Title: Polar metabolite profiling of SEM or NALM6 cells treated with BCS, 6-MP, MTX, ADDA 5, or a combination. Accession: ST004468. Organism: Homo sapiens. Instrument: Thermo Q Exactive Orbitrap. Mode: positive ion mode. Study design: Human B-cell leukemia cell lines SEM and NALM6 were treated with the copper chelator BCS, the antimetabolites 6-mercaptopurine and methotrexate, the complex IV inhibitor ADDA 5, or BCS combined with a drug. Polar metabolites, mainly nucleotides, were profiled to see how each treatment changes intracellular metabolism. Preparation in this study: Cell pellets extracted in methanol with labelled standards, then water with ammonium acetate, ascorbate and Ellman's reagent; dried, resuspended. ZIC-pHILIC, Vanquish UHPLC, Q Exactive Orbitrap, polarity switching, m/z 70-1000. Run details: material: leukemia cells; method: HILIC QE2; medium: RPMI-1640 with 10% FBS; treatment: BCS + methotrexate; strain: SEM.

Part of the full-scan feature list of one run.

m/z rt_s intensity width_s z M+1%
72.758 1125 3.0e5 20 - -
104.008 1125 3.0e5 19 - -
644.339 1125 2.9e5 17 - -
688.302 1125 2.7e5 19 - -
943.681 1125 2.5e5 16 - -
659.275 1125 2.2e5 23 - -
79.647 1125 2.0e5 16 - -
100.752 1125 1.6e5 16 - -
70.753 1125 1.6e5 23 - -
769.810 1126 1.1e6 17 - -
694.846 1126 1.1e6 23 - -
948.766 1126 1.0e6 16 - -
539.847 1126 1.0e6 23 - -
778.828 1126 7.4e5 19 - -
398.884 1126 7.0e5 25 - -
970.746 1126 6.6e5 16 - -
939.748 1126 6.4e5 20 - -
877.746 1126 5.9e5 16 - -
758.818 1126 5.2e5 23 - -
923.684 1126 4.4e5 28 - -
783.776 1126 4.2e5 22 1 57
823.293 1126 4.2e5 14 - -
297.921 1126 3.7e5 19 - -
70.754 1126 3.5e5 25 - -
865.285 1126 3.4e5 25 2 79
889.745 1126 3.3e5 26 - -
75.200 1126 3.3e5 14 - -
761.794 1126 3.1e5 25 - -
466.887 1126 3.0e5 17 - -
918.268 1126 2.9e5 23 - -
528.854 1126 2.7e5 23 - -
994.703 1126 2.5e5 19 - -
859.711 1126 2.2e5 19 - -
89.417 1126 2.1e5 13 - -
84.970 1126 1.9e5 20 - -
82.089 1126 1.9e5 19 - -
603.820 1127 1.3e6 23 1 19
488.841 1127 1.3e6 23 - -
625.787 1127 1.2e6 22 - -
519.840 1127 1.2e6 23 - -
711.755 1127 1.0e6 20 - -
811.802 1127 1.0e6 17 - -
729.792 1127 9.6e5 19 - -
572.805 1127 9.2e5 16 - -
910.724 1127 9.2e5 17 - -
435.855 1127 8.7e5 26 - -
84.964 1127 7.5e5 19 - -
781.302 1127 6.1e5 14 - -
158.165 1127 6.0e5 63 - -
311.219 1127 4.2e5 26 - -
812.303 1127 4.0e5 9 - -
795.737 1127 3.6e5 20 - -
890.702 1127 3.4e5 17 - -
887.267 1127 3.1e5 17 - -
393.864 1127 3.0e5 19 - -
302.905 1127 2.7e5 32 - -
781.802 1127 2.5e5 16 - -
77.643 1127 2.5e5 20 - -
610.768 1127 2.2e5 19 - -
77.640 1127 1.8e5 22 - -
561.828 1129 1.4e6 26 - -
932.703 1129 1.1e6 19 - -
740.783 1129 7.3e5 17 - -
897.756 1129 7.0e5 22 - -
316.920 1129 6.7e5 23 - -
751.773 1129 6.2e5 20 - -
497.856 1129 6.0e5 10 - -
128.938 1129 5.8e5 23 - -
842.800 1129 4.9e5 20 - -
972.720 1129 4.6e5 22 - -
73.196 1129 4.5e5 7 - -
413.266 1129 4.4e5 29 - -
981.738 1129 4.4e5 23 - -
721.776 1129 4.0e5 25 1 66
846.745 1129 4.0e5 16 - -
315.936 1129 3.2e5 20 - -
822.744 1129 2.1e5 14 - -
791.792 1130 1.4e6 22 - -
864.784 1130 1.1e6 19 - -
234.928 1130 8.6e5 35 - -
601.847 1130 8.4e5 19 - -
157.084 1130 8.3e5 29 - -
817.719 1130 7.6e5 17 - -
128.944 1130 7.5e5 23 - -
837.719 1130 6.7e5 19 - -
793.764 1130 5.2e5 19 - -
169.949 1130 5.1e5 35 - -
340.899 1130 5.1e5 26 - -
753.745 1130 3.9e5 17 - -
615.312 1130 3.9e5 9 - -
635.321 1130 3.7e5 19 - -
719.303 1130 3.5e5 19 2 52
941.719 1130 3.4e5 23 - -
655.330 1130 2.8e5 19 - -
159.113 1130 2.2e5 74 - -
128.961 1132 1.0e6 30 - -
234.905 1132 9.6e5 33 - -
404.886 1132 5.5e5 10 - -
542.322 1132 3.8e5 7 - -
949.268 1132 3.6e5 13 - -
447.347 1132 3.5e5 22 - -
582.339 1132 2.9e5 20 - -
509.349 1132 2.6e5 10 - -
226.905 1132 2.2e5 41 - -
86.974 1132 2.1e5 20 - -
72.081 1132 1.8e5 69 - -
541.801 1132 1.5e5 12 - -
462.877 1133 3.1e5 28 - -
95.217 1133 1.1e5 7 - -
84.964 1135 5.0e5 12 - -
168.939 1135 3.1e5 16 - -
559.855 1135 2.5e5 16 - -
133.079 1135 1.6e5 68 - -
84.970 1135 1.4e5 6 - -
234.937 1136 2.3e5 9 - -
112.112 1136 1.7e5 32 - -
420.331 1136 1.6e5 13 - -
292.908 1138 1.7e5 26 - -
144.982 1138 1.6e5 66 - -
510.851 1139 1.8e5 16 - -
180.964 1140 2.5e5 19 - -
179.064 1140 2.4e5 66 - -
79.021 1140 2.0e5 12 - -
149.071 1140 1.6e5 66 - -
186.912 1140 1.5e5 19 - -
334.865 1140 1.4e5 10 - -
128.938 1142 2.0e5 13 - -
234.077 1142 2.0e5 10 - -
420.318 1142 1.4e5 59 - -
268.893 1142 1.1e5 9 - -
164.921 1143 1.5e5 21 - -
358.880 1143 1.3e5 9 - -
329.005 1143 1.2e5 61 - -
204.913 1145 1.4e5 12 - -
199.144 1145 1.3e5 59 - -
119.086 1146 5.2e5 69 - -
228.196 1146 1.4e5 61 - -
140.972 1148 2.1e5 18 - -
84.964 1148 1.5e5 7 - -
279.159 1149 2.0e5 69 - -
213.160 1149 1.9e5 75 - -
101.071 1149 1.7e5 66 - -
137.071 1149 1.2e5 56 - -
226.937 1149 1.1e5 12 - -
78.956 1151 4.9e5 6 - -
608.776 1152 3.0e5 10 - -
136.062 1152 1.8e5 68 - -
161.096 1152 1.2e5 56 - -
462.820 1154 9.5e5 10 1 7
568.784 1154 5.8e5 9 - -
502.813 1154 5.4e5 10 - -
674.747 1154 2.7e5 10 - -
524.821 1154 1.9e5 10 - -
630.784 1154 1.8e5 10 - -
652.766 1154 1.6e5 9 - -
586.821 1154 1.2e5 13 - -
334.874 1155 3.3e5 14 - -
418.856 1155 2.6e5 13 - -
440.838 1155 2.5e5 10 - -
608.803 1155 1.8e5 10 - -
237.164 1155 1.5e5 63 - -
546.803 1155 1.4e5 12 - -
692.784 1155 1.4e5 9 - -
200.184 1155 1.3e5 63 - -
670.803 1155 1.3e5 7 - -
714.766 1155 1.3e5 13 - -
502.838 1155 1.3e5 12 - -
224.912 1157 3.4e5 12 - -
584.758 1157 3.2e5 9 - -
518.787 1157 3.1e5 11 - -
170.096 1157 2.4e5 63 - -
268.902 1157 1.8e5 12 - -
312.892 1157 1.6e5 11 - -
306.263 1157 1.5e5 62 - -
690.721 1157 1.4e5 9 - -
330.876 1157 1.3e5 10 - -
624.749 1157 1.3e5 9 - -
480.856 1157 1.3e5 12 - -
730.740 1157 1.2e5 6 - -
646.758 1157 1.1e5 8 - -
412.822 1158 7.7e5 11 - -
478.794 1158 6.2e5 9 - -
374.827 1158 1.7e5 11 - -
144.933 1158 1.5e5 12 - -
186.918 1158 1.5e5 12 - -
562.776 1158 1.3e5 8 - -
144.933 1158 1.2e5 14 - -
624.776 1158 1.1e5 8 - -
414.820 1158 1.1e5 9 - -
372.829 1160 1.3e6 11 - -
494.768 1160 4.7e5 8 - -
534.761 1160 2.6e5 8 - -
600.732 1160 2.4e5 9 - -
350.847 1160 2.0e5 11 - -
434.830 1160 1.7e5 11 - -
150.027 1160 1.6e5 65 - -
456.812 1160 1.3e5 11 - -
428.796 1161 5.9e5 11 - -
390.801 1161 1.8e5 12 - -
616.705 1161 1.7e5 8 - -
160.894 1161 1.5e5 8 - -
146.932 1161 1.5e5 15 - -
450.804 1161 1.5e5 11 - -
550.735 1161 1.3e5 9 - -
472.786 1161 1.2e5 8 - -
430.794 1161 1.1e5 9 - -
328.866 1161 1.1e5 12 - -
200.894 1163 1.2e6 20 - -
388.803 1163 8.1e5 12 - -
510.742 1163 3.2e5 11 - -
202.892 1163 1.9e5 15 - -
366.821 1163 1.9e5 18 - -
632.679 1163 1.5e5 11 - -
488.760 1163 1.2e5 17 - -
512.740 1163 1.1e5 11 - -
444.770 1164 4.4e5 12 - -
526.716 1164 3.2e5 17 - -
466.778 1164 1.5e5 23 - -
566.707 1164 1.4e5 11 - -
446.768 1164 1.2e5 14 - -
404.777 1166 5.9e5 23 - -
406.775 1166 2.0e5 21 - -
160.896 1166 1.5e5 18 - -
80.954 1166 1.4e5 27 - -
462.742 1166 1.3e5 38 - -
648.653 1166 1.1e5 15 - -
135.080 1167 4.9e5 68 - -
504.735 1167 1.5e5 35 - -
164.898 1167 1.4e5 23 - -
338.806 1169 1.2e6 32 - -
216.868 1169 8.5e5 26 - -
460.744 1169 3.1e5 38 - -
160.908 1169 1.4e5 24 - -
160.907 1169 1.3e5 23 - -
544.688 1169 1.2e5 32 - -
420.751 1170 5.4e5 32 - -
542.690 1170 2.3e5 37 - -
422.749 1170 2.0e5 32 - -
260.857 1170 2.0e5 23 - -
544.753 1170 1.2e5 37 - -
460.769 1170 1.1e5 27 - -
433.331 1170 1.1e5 59 - -
96.928 1172 8.2e5 24 - -
354.779 1172 7.5e5 29 - -
340.804 1172 3.1e5 32 - -
232.842 1172 2.8e5 23 - -
382.795 1172 2.1e5 34 - -
276.831 1172 1.8e5 21 - -
111.092 1172 1.6e5 61 - -
482.752 1172 1.5e5 31 - -
138.919 1172 1.2e5 47 - -
360.813 1172 1.1e5 23 - -
582.708 1172 1.1e5 29 - -
157.134 1172 1.1e5 56 - -
314.787 1173 7.8e5 26 - -
436.725 1173 3.7e5 28 - -
316.785 1173 2.8e5 24 - -
218.866 1173 2.2e5 21 - -
398.769 1173 2.0e5 29 - -
119.090 1173 1.1e5 62 - -
180.872 1175 2.6e5 24 - -
111.055 1175 1.4e5 65 - -
498.726 1175 1.2e5 26 - -
429.240 1175 1.1e5 43 1 28
476.718 1176 2.4e5 31 - -
332.162 1176 1.6e5 44 - -
478.716 1176 1.5e5 31 - -
520.709 1176 1.4e5 31 1 32
560.726 1176 1.2e5 29 - -
176.867 1176 1.2e5 23 - -
176.869 1176 1.2e5 21 - -
414.743 1176 1.2e5 23 - -
372.752 1176 1.1e5 24 - -
370.753 1178 3.2e5 23 - -
356.778 1178 2.6e5 29 - -
558.663 1178 1.9e5 29 1 18
492.692 1178 1.4e5 24 - -
438.723 1178 1.4e5 28 - -
414.005 1179 2.2e5 71 - -
171.113 1179 2.2e5 68 - -
250.051 1179 2.0e5 47 - -
163.112 1179 1.6e5 71 - -
88.022 1181 1.6e5 71 - -
214.090 1184 1.6e5 59 - -
185.092 1187 1.5e5 66 - -
163.133 1189 1.6e5 68 - -
226.180 1193 2.4e5 58 - -
128.954 1195 1.3e6 8 - -
250.892 1195 3.6e5 8 - -
290.884 1195 2.8e5 8 - -
428.796 1195 2.3e5 8 - -
412.822 1195 1.4e5 8 - -
494.768 1195 1.3e5 8 - -
356.855 1195 1.1e5 11 - -
212.095 1196 8.0e5 55 - -
276.195 1196 6.2e5 61 1 22
164.067 1196 1.3e5 41 - -
123.040 1198 2.1e5 52 - -
239.139 1198 1.1e5 56 - -
